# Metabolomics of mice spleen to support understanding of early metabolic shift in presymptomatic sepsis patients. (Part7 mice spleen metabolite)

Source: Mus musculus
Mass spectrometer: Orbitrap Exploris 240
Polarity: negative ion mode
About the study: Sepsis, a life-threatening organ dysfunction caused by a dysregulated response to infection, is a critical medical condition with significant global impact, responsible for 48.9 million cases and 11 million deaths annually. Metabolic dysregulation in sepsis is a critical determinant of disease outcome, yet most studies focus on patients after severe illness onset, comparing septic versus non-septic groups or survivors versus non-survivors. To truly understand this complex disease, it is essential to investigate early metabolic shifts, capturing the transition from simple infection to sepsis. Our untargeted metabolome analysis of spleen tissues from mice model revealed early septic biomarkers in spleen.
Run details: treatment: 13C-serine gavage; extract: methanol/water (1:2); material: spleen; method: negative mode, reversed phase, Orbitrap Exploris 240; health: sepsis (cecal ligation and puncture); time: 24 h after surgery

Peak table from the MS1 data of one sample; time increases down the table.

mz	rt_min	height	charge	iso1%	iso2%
364.003	4.46	5.0e5	1	12	-
316.036	4.46	1.9e5	-	-	-
306.008	4.46	1.9e5	-	-	-
217.083	4.46	1.8e5	-	-	-
173.093	4.46	1.6e5	-	-	-
345.942	4.46	1.1e5	-	-	-
343.210	4.46	9.9e4	-	-	-
308.977	4.46	7.2e4	-	-	-
317.998	4.46	7.0e4	-	-	-
353.974	4.47	3.1e5	1	13	32
343.946	4.47	1.6e5	-	-	-
274.105	4.47	9.5e4	-	-	-
408.087	4.47	7.6e4	-	-	-
135.902	4.48	5.2e5	1	3	-
162.839	4.48	3.2e5	-	-	-
160.842	4.48	3.0e5	-	-	-
136.910	4.48	1.8e5	-	-	-
126.881	4.48	1.5e5	-	-	-
180.900	4.48	1.5e5	-	-	-
170.871	4.48	1.3e5	-	-	-
155.874	4.48	1.2e5	-	-	-
164.836	4.48	1.1e5	-	-	-
128.878	4.48	1.1e5	-	-	-
136.863	4.48	8.3e4	-	-	-
157.872	4.48	8.1e4	-	-	-
187.861	4.48	7.4e4	-	-	-
238.858	4.48	6.2e4	-	-	-
316.163	4.49	4.4e5	1	10	-
346.056	4.49	3.3e5	-	-	-
332.147	4.49	8.1e4	-	-	-
349.868	4.49	7.1e4	1	21	-
258.182	4.49	6.9e4	-	-	-
339.838	4.49	6.5e4	-	-	-
354.178	4.50	3.9e5	1	14	-
89.024	4.50	3.5e5	-	-	-
665.064	4.50	3.0e5	1	42	40
343.995	4.50	1.2e5	-	-	-
664.057	4.50	9.7e4	-	-	-
360.141	4.50	9.4e4	-	-	-
633.127	4.50	8.6e4	-	-	-
564.188	4.50	7.3e4	-	-	-
247.094	4.51	2.0e5	-	-	-
247.963	4.51	1.3e5	-	-	-
257.078	4.51	1.0e5	-	-	-
376.003	4.51	9.7e4	-	-	-
103.040	4.51	8.7e4	-	-	-
365.974	4.51	8.4e4	-	-	-
260.125	4.51	8.1e4	-	-	-
329.220	4.51	7.9e4	-	-	-
237.934	4.53	1.3e5	-	-	-
227.905	4.53	8.4e4	-	-	-
185.845	4.53	6.3e4	-	-	-
373.209	4.54	2.9e5	1	14	-
215.869	4.54	2.5e5	-	-	-
125.873	4.54	2.4e5	-	-	-
456.221	4.54	1.5e5	1	28	-
217.866	4.54	1.5e5	-	-	-
229.874	4.54	1.4e5	-	-	-
127.870	4.54	1.4e5	-	-	-
387.225	4.54	1.4e5	-	-	-
244.130	4.54	1.3e5	-	-	-
205.840	4.54	6.3e4	-	-	-
248.925	4.55	1.6e5	-	-	-
344.031	4.55	7.8e4	-	-	-
296.956	4.56	3.8e5	-	-	-
108.020	4.56	3.2e5	-	-	-
313.959	4.56	2.6e5	-	-	-
402.984	4.56	2.1e5	-	-	-
137.899	4.56	1.8e5	-	-	-
239.903	4.56	1.8e5	-	-	-
152.023	4.56	1.8e5	-	-	-
197.902	4.56	1.1e5	-	-	-
250.951	4.56	1.0e5	-	-	-
286.928	4.56	1.0e5	-	-	-
337.960	4.56	9.8e4	-	-	-
341.954	4.56	9.2e4	-	-	-
276.899	4.56	8.8e4	-	-	-
303.930	4.56	8.2e4	-	-	-
303.060	4.56	7.1e4	-	-	-
279.954	4.56	6.9e4	-	-	-
396.881	4.56	6.2e4	-	-	-
286.141	4.57	1.7e5	1	12	-
414.283	4.57	1.6e5	-	-	-
288.120	4.58	1.7e5	-	-	-
362.051	4.58	1.7e5	-	-	-
611.316	4.58	9.7e4	-	-	-
308.125	4.59	4.5e5	-	-	-
89.024	4.59	3.7e5	1	5	-
356.000	4.59	2.0e5	-	-	-
395.095	4.59	1.3e5	-	-	-
357.997	4.59	1.2e5	-	-	-
376.057	4.59	1.1e5	-	-	-
366.029	4.59	1.1e5	-	-	-
187.109	4.60	3.3e5	-	-	-
359.031	4.60	3.3e5	-	-	-
540.044	4.60	2.6e5	1	36	-
302.045	4.60	2.3e5	-	-	-
111.020	4.60	2.3e5	-	-	-
407.052	4.60	1.9e5	1	24	-
383.990	4.60	1.9e5	1	30	-
459.257	4.60	1.2e5	-	-	-
331.060	4.60	9.2e4	-	-	-
386.241	4.60	8.0e4	-	-	-
311.050	4.60	7.9e4	-	-	-
199.072	4.60	7.6e4	-	-	-
342.987	4.61	3.9e5	-	-	-
576.021	4.61	1.4e5	-	-	-
488.917	4.61	1.3e5	-	-	-
580.130	4.61	1.2e5	-	-	-
110.025	4.61	1.0e5	-	-	-
332.958	4.61	9.6e4	-	-	-
405.901	4.61	9.2e4	-	-	-
331.036	4.61	8.8e4	-	-	-
338.184	4.61	8.0e4	-	-	-
152.035	4.61	7.2e4	-	-	-
371.921	4.61	6.0e4	-	-	-
275.089	4.63	4.6e5	-	-	-
359.109	4.63	1.9e5	-	-	-
379.952	4.63	1.9e5	-	-	-
129.019	4.63	8.9e4	-	-	-
403.904	4.63	8.5e4	-	-	-
353.974	4.63	7.6e4	-	-	-
343.946	4.63	6.2e4	-	-	-
364.003	4.64	1.3e5	-	-	-
115.040	4.64	9.0e4	-	-	-
276.102	4.65	4.8e5	1	8	-
102.949	4.65	3.3e5	-	-	-
344.031	4.66	3.3e5	-	-	-
345.039	4.66	2.3e5	-	-	-
201.124	4.66	1.6e5	-	-	-
334.003	4.66	1.4e5	-	-	-
369.979	4.66	1.2e5	-	-	-
130.087	4.66	9.7e4	-	-	-
436.093	4.66	9.1e4	-	-	-
406.093	4.66	8.9e4	-	-	-
371.976	4.66	8.9e4	-	-	-
302.136	4.67	3.2e5	-	-	-
372.139	4.67	2.7e5	-	-	-
162.023	4.67	1.5e5	-	-	-
286.888	4.67	1.1e5	-	-	-
757.914	4.67	9.8e4	2	76	-
274.141	4.67	8.8e4	-	-	-
296.917	4.67	6.9e4	-	-	-
403.068	4.68	3.4e5	-	-	-
393.040	4.68	2.8e5	-	-	-
383.011	4.68	1.9e5	1	32	-
358.071	4.68	1.2e5	-	-	-
250.911	4.68	9.8e4	-	-	-
902.434	4.68	9.6e4	-	-	-
260.940	4.68	9.2e4	-	-	-
288.885	4.68	6.7e4	-	-	-
652.343	4.69	1.4e5	-	-	-
596.295	4.69	1.3e5	-	-	-
315.167	4.69	1.3e5	-	-	-
332.146	4.69	1.2e5	-	-	-
419.990	4.70	3.8e5	-	-	-
263.071	4.70	3.2e5	-	-	-
245.060	4.70	2.9e5	-	-	-
464.988	4.70	2.4e5	-	-	-
404.205	4.70	1.6e5	-	-	-
565.921	4.70	1.3e5	-	-	-
454.959	4.70	1.2e5	-	-	-
446.927	4.70	8.6e4	-	-	-
388.053	4.70	7.6e4	-	-	-
415.145	4.70	6.1e4	-	-	-
337.129	4.70	6.0e4	-	-	-
816.937	4.71	1.1e5	-	-	-
101.941	4.71	1.0e5	-	-	-
161.045	4.73	2.8e5	-	-	-
213.124	4.73	1.3e5	-	-	-
850.946	4.73	1.1e5	2	89	-
304.151	4.73	9.2e4	-	-	-
201.088	4.74	4.3e5	1	10	-
486.218	4.74	3.9e5	-	-	-
435.221	4.74	2.6e5	-	-	-
340.199	4.74	2.0e5	-	-	-
261.109	4.74	1.1e5	-	-	-
337.980	4.74	9.4e4	-	-	-
217.083	4.74	6.7e4	-	-	-
345.128	4.75	3.7e5	-	-	-
235.120	4.75	3.2e5	-	-	-
331.060	4.75	3.1e5	-	-	-
321.031	4.75	2.7e5	-	-	-
437.089	4.75	2.7e5	1	21	-
330.052	4.75	2.5e5	-	-	-
418.231	4.75	2.5e5	-	-	-
372.225	4.75	2.4e5	-	-	-
381.139	4.75	2.4e5	-	-	-
392.091	4.75	2.2e5	-	-	-
613.197	4.75	1.7e5	-	-	-
320.023	4.75	1.7e5	-	-	-
475.205	4.75	1.6e5	-	-	-
427.060	4.75	1.5e5	1	15	32
267.146	4.75	1.5e5	-	-	-
257.131	4.75	1.5e5	-	-	-
347.104	4.75	1.5e5	-	-	-
471.264	4.75	1.4e5	-	-	-
374.062	4.75	1.2e5	-	-	-
348.008	4.75	1.2e5	-	-	-
323.028	4.75	9.4e4	-	-	-
